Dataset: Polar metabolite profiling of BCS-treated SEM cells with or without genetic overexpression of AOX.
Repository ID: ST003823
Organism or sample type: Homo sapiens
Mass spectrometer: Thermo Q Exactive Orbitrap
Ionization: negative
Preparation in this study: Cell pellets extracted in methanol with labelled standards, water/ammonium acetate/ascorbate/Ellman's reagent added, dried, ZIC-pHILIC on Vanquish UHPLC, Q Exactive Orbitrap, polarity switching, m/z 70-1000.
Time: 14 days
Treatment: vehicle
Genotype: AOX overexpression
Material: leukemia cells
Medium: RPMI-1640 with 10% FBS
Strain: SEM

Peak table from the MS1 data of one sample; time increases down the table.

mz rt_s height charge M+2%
265.148 110 3.4e5 - -
872.604 110 3.4e5 - -
485.992 110 3.2e5 - -
279.160 110 2.2e5 - -
391.024 112 1.2e6 - -
426.988 112 8.0e5 - -
323.168 112 3.9e5 - -
295.137 112 3.7e5 - -
283.137 112 3.1e5 - -
242.000 112 1.9e5 - -
276.987 112 1.3e6 - -
275.979 112 1.3e6 - -
447.135 112 1.2e6 1 -
244.008 112 9.7e5 - -
420.033 112 9.5e5 - -
305.019 112 7.9e5 - -
336.012 112 7.7e5 - -
382.999 112 7.3e5 - -
290.990 112 7.2e5 - -
423.221 112 6.7e5 - -
105.751 112 6.5e5 - -
744.557 112 6.2e5 - -
868.576 112 5.8e5 - -
822.583 112 4.5e5 - -
123.999 112 4.3e5 - -
150.014 112 4.1e5 - -
122.991 112 3.7e5 - -
225.010 112 3.2e5 - -
506.978 112 2.8e5 - -
289.980 112 2.7e5 - -
106.995 112 2.7e5 - -
388.061 112 2.5e5 - -
327.163 112 2.4e5 - -
257.989 113 6.7e5 - -
289.023 113 3.0e5 - -
224.002 113 1.2e6 - -
847.596 113 9.9e5 - -
798.253 113 9.3e5 - -
151.981 113 8.3e5 - -
350.016 113 7.9e5 - -
168.966 113 7.7e5 - -
336.021 113 7.4e5 - -
94.753 113 6.8e5 - -
228.023 113 6.0e5 - -
409.984 113 5.5e5 - -
154.996 113 4.1e5 - -
832.987 113 3.9e5 - -
288.015 113 3.8e5 - -
108.003 113 3.7e5 - -
869.580 113 3.6e5 - -
227.202 114 1.2e6 - -
426.997 114 6.9e5 - -
410.978 114 5.8e5 - -
318.998 114 5.7e5 - -
337.012 114 2.8e5 - -
229.986 114 2.0e5 - -
348.037 115 8.9e5 - -
422.957 115 8.3e5 - -
259.984 115 7.8e5 - -
212.002 115 6.4e5 - -
239.129 115 6.4e5 - -
185.969 115 6.3e5 - -
366.982 115 5.2e5 - -
851.004 115 4.5e5 - -
352.981 115 4.5e5 - -
251.483 115 4.4e5 - -
179.017 115 4.0e5 - -
336.327 115 3.1e5 - -
154.984 115 3.1e5 - -
112.986 115 1.3e5 - -
818.559 116 9.4e5 - -
394.965 116 9.0e5 - -
393.022 116 7.9e5 1 -
870.592 116 7.9e5 - -
257.981 116 5.1e5 - -
205.160 116 4.0e5 - -
213.186 116 3.5e5 - -
316.011 116 3.2e5 - -
354.102 116 2.5e5 - -
257.176 116 2.2e5 - -
271.228 116 1.9e5 - -
225.149 116 1.7e5 - -
251.984 116 9.8e4 - -
269.139 118 7.5e5 - -
764.569 118 6.7e5 - -
239.060 118 6.6e5 - -
458.969 118 5.3e5 - -
193.008 118 5.1e5 - -
860.615 118 4.1e5 - -
332.974 118 3.9e5 - -
216.124 118 3.4e5 - -
182.964 118 1.3e5 - -
307.155 118 1.3e5 - -
504.976 118 8.7e4 - -
349.977 119 9.0e5 - -
551.957 119 4.5e5 1 -
457.972 119 1.8e5 - -
505.970 119 1.5e5 - -
338.107 119 1.4e5 - -
340.203 119 9.2e4 - -
639.901 119 5.3e5 - -
258.007 119 4.3e5 - -
249.149 119 3.5e5 - -
457.976 119 3.1e5 - -
499.099 119 2.8e5 - -
575.995 119 2.8e5 - -
616.473 119 2.6e5 - -
861.620 119 2.3e5 - -
528.273 119 2.0e5 - -
402.021 119 1.7e5 - -
515.990 119 1.5e5 - -
422.012 119 1.4e5 - -
181.992 119 1.4e5 - -
285.207 119 1.3e5 - -
243.160 119 9.9e4 - -
579.936 119 8.7e4 - -
395.020 119 7.9e4 - -
255.197 119 7.8e4 - -
295.155 119 7.7e4 - -
240.059 119 7.4e4 - -
325.167 119 6.8e4 - -
281.176 119 6.4e4 - -
503.972 120 4.4e5 - -
270.171 120 1.2e5 - -
185.155 121 5.5e5 - -
211.134 121 2.6e5 - -
371.066 121 1.9e5 - -
255.160 121 1.7e5 - -
209.155 121 1.5e5 - -
81.046 121 1.3e5 - -
229.144 121 1.3e5 - -
728.563 121 1.0e5 - -
251.165 121 1.0e5 - -
220.147 121 9.8e4 - -
481.312 121 7.8e4 - -
700.532 121 7.7e4 - -
873.610 121 7.3e4 - -
236.105 121 6.5e4 - -
285.134 121 5.9e4 - -
315.255 121 5.6e4 - -
241.144 122 1.8e5 - -
477.079 122 1.1e5 - -
464.315 122 8.6e4 - -
243.196 122 7.7e4 - -
283.192 122 6.4e4 - -
332.984 122 4.3e5 1 -
253.144 122 3.0e5 - -
485.084 122 1.3e5 1 -
761.551 122 1.1e5 - -
187.134 122 1.1e5 - -
823.588 122 9.4e4 - -
239.165 122 6.2e4 - -
255.124 122 6.0e4 - -
435.252 122 5.8e4 - -
828.579 122 5.5e4 - -
480.309 123 2.0e5 - -
227.038 123 7.7e4 - -
386.934 123 6.4e4 - -
354.962 124 7.9e5 - -
498.289 124 7.3e5 1 -
262.064 124 3.5e5 1 29
226.181 124 3.4e5 - -
376.973 124 3.1e5 1 -
172.142 124 2.9e5 - -
213.150 124 2.3e5 - -
850.615 124 1.4e5 - -
482.756 124 1.3e5 - -
307.213 124 1.0e5 - -
483.170 124 7.9e4 - -
300.182 124 7.4e4 - -
229.181 124 6.9e4 - -
273.134 124 6.6e4 - -
267.124 124 6.1e4 - -
584.358 125 4.8e5 1 8
591.944 125 2.5e5 1 19
212.012 125 1.1e6 - -
270.207 125 7.9e5 1 -
214.009 125 3.6e5 - -
356.959 125 3.2e5 1 -
221.082 125 3.1e5 - -
482.254 125 2.4e5 1 -
199.134 125 2.1e5 - -
240.160 125 1.4e5 - -
166.044 125 1.4e5 - -
355.966 125 1.1e5 - -
437.267 125 8.3e4 1 -
215.129 125 8.1e4 - -
129.030 125 7.5e4 - -
256.155 125 6.5e4 - -
478.294 125 5.9e4 - -
251.129 125 5.5e4 - -
191.108 125 5.4e4 - -
287.223 126 6.2e4 - -
201.113 127 5.0e5 - -
166.040 127 3.6e5 - -
149.010 127 3.4e5 - -
167.038 127 3.3e5 - -
177.092 127 2.6e5 - -
318.968 127 1.9e5 1 -
582.342 127 1.5e5 1 -
301.011 127 1.4e5 - -
362.957 127 1.4e5 1 12
153.092 127 1.4e5 - -
279.044 127 1.4e5 - -
163.113 127 1.3e5 - -
303.947 127 1.3e5 - -
213.015 127 1.2e5 - -
74.007 127 1.2e5 - -
272.050 127 1.2e5 - -
125.097 127 1.1e5 - -
242.052 127 1.0e5 - -
282.021 127 9.1e4 - -
316.040 127 7.5e4 - -
182.009 127 7.5e4 - -
117.034 127 7.5e4 - -
446.898 127 6.9e4 - -
298.076 127 6.0e4 - -
293.196 127 6.0e4 - -
667.192 127 5.8e4 - -
114.019 127 5.7e4 - -
272.186 127 5.5e4 - -
556.327 128 2.6e5 1 -
471.069 128 1.6e5 1 -
279.000 128 7.2e4 - -
409.236 128 6.0e4 - -
344.027 128 3.9e5 1 -
256.192 128 2.7e5 - -
215.165 128 1.3e5 - -
211.098 128 1.1e5 - -
241.108 128 8.2e4 - -
167.108 128 7.6e4 - -
149.097 128 7.2e4 - -
389.126 129 7.6e4 - -
378.023 130 4.1e5 - -
214.181 130 1.9e5 - -
170.985 130 1.3e5 - -
155.071 130 1.2e5 - -
263.023 130 1.0e5 - -
221.155 130 7.3e4 - -
225.113 130 6.3e4 - -
329.233 130 5.9e4 - -
334.033 131 9.5e4 - -
463.064 131 7.9e4 - -
197.996 131 5.5e5 - -
272.062 131 3.8e5 1 -
214.018 131 2.6e5 - -
141.092 131 1.5e5 - -
151.010 131 1.2e5 - -
168.984 131 1.2e5 - -
254.052 131 1.1e5 - -
149.036 131 9.0e4 - -
465.145 131 7.7e4 - -
99.045 131 7.2e4 - -
284.049 131 7.0e4 - -
438.991 131 6.2e4 - -
346.051 132 1.1e6 1 4
302.060 132 5.5e5 1 -
224.039 132 2.3e5 - -
268.028 132 1.2e5 - -
349.992 132 1.1e5 - -
489.025 132 5.8e4 - -
393.981 133 8.2e5 1 -
185.118 133 2.3e5 - -
264.159 133 1.9e5 - -
136.040 133 1.6e5 - -
199.993 133 1.5e5 - -
465.018 133 1.4e5 - -
517.988 133 1.3e5 1 32
213.023 133 1.2e5 - -
307.112 133 1.1e5 - -
154.006 133 1.0e5 - -
241.192 133 8.1e4 - -
197.118 133 7.5e4 - -
260.493 133 5.8e4 - -
261.491 133 5.6e4 - -
257.981 134 9.0e5 - -
285.218 134 2.2e5 - -
575.996 134 1.7e5 - -
259.986 134 1.2e5 - -
577.993 134 8.4e4 - -
197.987 134 1.2e6 - -
448.307 134 6.6e5 1 6
182.038 134 5.2e5 - -
413.064 134 4.5e5 1 7
184.017 134 2.3e5 - -
322.073 134 2.2e5 1 -
184.035 134 2.0e5 - -
289.932 134 1.1e5 - -
239.140 134 8.4e4 - -
186.014 134 7.5e4 - -
213.077 134 7.5e4 - -
172.958 134 7.3e4 - -
367.066 134 6.8e4 - -
153.992 134 6.1e4 - -
199.984 134 5.9e4 - -
168.103 134 5.6e4 - -
201.150 134 5.5e4 - -
321.001 135 1.2e5 - -
233.039 135 7.5e4 - -
369.073 135 5.7e4 - -
312.055 136 5.5e5 1 6
366.063 136 3.4e5 - -
297.895 136 1.8e5 - -
213.113 136 1.1e5 - -
96.977 136 8.9e4 - -
551.939 136 8.6e4 - -
145.123 136 6.8e4 - -
570.041 136 5.6e4 - -
265.029 137 2.5e5 - -
536.044 137 1.4e5 - -
295.898 137 5.0e5 - -
178.983 137 2.6e5 - -
268.064 137 2.1e5 1 -
127.076 137 1.4e5 - -
681.046 137 1.4e5 1 -
170.028 137 1.2e5 - -
178.980 137 9.6e4 - -
248.080 137 8.8e4 - -
123.902 137 6.1e4 - -
377.012 137 5.9e4 - -
561.970 138 3.0e5 1 14
514.284 138 1.7e5 1 -
171.103 139 7.8e5 - -
318.985 139 2.8e5 - -
468.953 139 2.7e5 1 -
449.048 139 2.4e5 1 -
150.020 139 2.1e5 - -
207.012 139 2.0e5 - -
185.028 139 1.9e5 - -
145.087 139 1.7e5 - -
182.988 139 1.5e5 - -
355.224 139 1.1e5 - -
547.954 139 1.1e5 1 -
175.097 139 9.2e4 - -
148.946 139 8.1e4 - -
513.994 139 7.5e4 - -
231.124 139 6.5e4 - -
285.995 139 6.4e4 - -
296.901 139 5.9e4 - -
238.128 139 5.7e4 - -
425.081 140 1.1e5 - -
381.092 140 9.6e4 - -
527.033 140 6.4e4 - -
281.161 140 5.6e4 - -
192.012 140 1.2e6 - -
126.995 140 9.1e5 - -
277.029 140 5.8e5 1 -
279.992 140 5.4e5 1 -
206.004 140 4.2e5 - -
237.124 140 3.4e5 - -
126.991 140 3.4e5 - -
163.076 140 3.0e5 - -
175.025 140 2.6e5 - -
423.965 140 1.7e5 - -
199.097 140 1.6e5 - -
157.990 140 1.6e5 - -
302.990 140 1.5e5 - -
241.085 140 1.4e5 - -
176.035 140 1.3e5 - -
270.044 140 1.3e5 - -
172.106 140 1.2e5 - -
202.976 140 1.1e5 - -
173.082 140 1.1e5 - -
529.997 140 1.1e5 - -
399.048 140 1.0e5 - -
285.126 140 1.0e5 - -
215.092 140 9.4e4 - -
123.009 140 9.0e4 - -
111.045 140 8.9e4 - -
154.087 140 8.4e4 - -
88.004 140 6.9e4 - -
527.973 140 6.5e4 - -
480.975 140 6.5e4 - -
243.124 140 6.2e4 - -
245.039 140 5.6e4 - -
267.160 140 5.6e4 - -
443.038 141 3.5e5 1 -
518.050 141 3.3e5 1 -
256.155 141 3.2e5 - -
398.230 141 2.6e5 1 -
560.993 141 1.8e5 - -
258.171 141 1.8e5 - -
421.017 141 1.7e5 1 -
545.973 141 1.2e5 - -
254.698 141 1.1e5 - -
336.996 141 8.6e4 - -
547.077 141 6.7e4 - -
149.036 142 1.3e6 - -
214.145 142 1.2e6 - -
461.041 142 1.0e6 1 6
143.980 142 6.6e5 - -
197.012 142 6.1e5 - -
173.118 142 5.0e5 - -
183.103 142 4.9e5 - -
157.087 142 4.9e5 - -
490.881 142 3.7e5 1 -
475.110 142 3.1e5 - -
177.031 142 2.8e5 - -
169.087 142 2.1e5 - -
241.144 142 1.9e5 - -
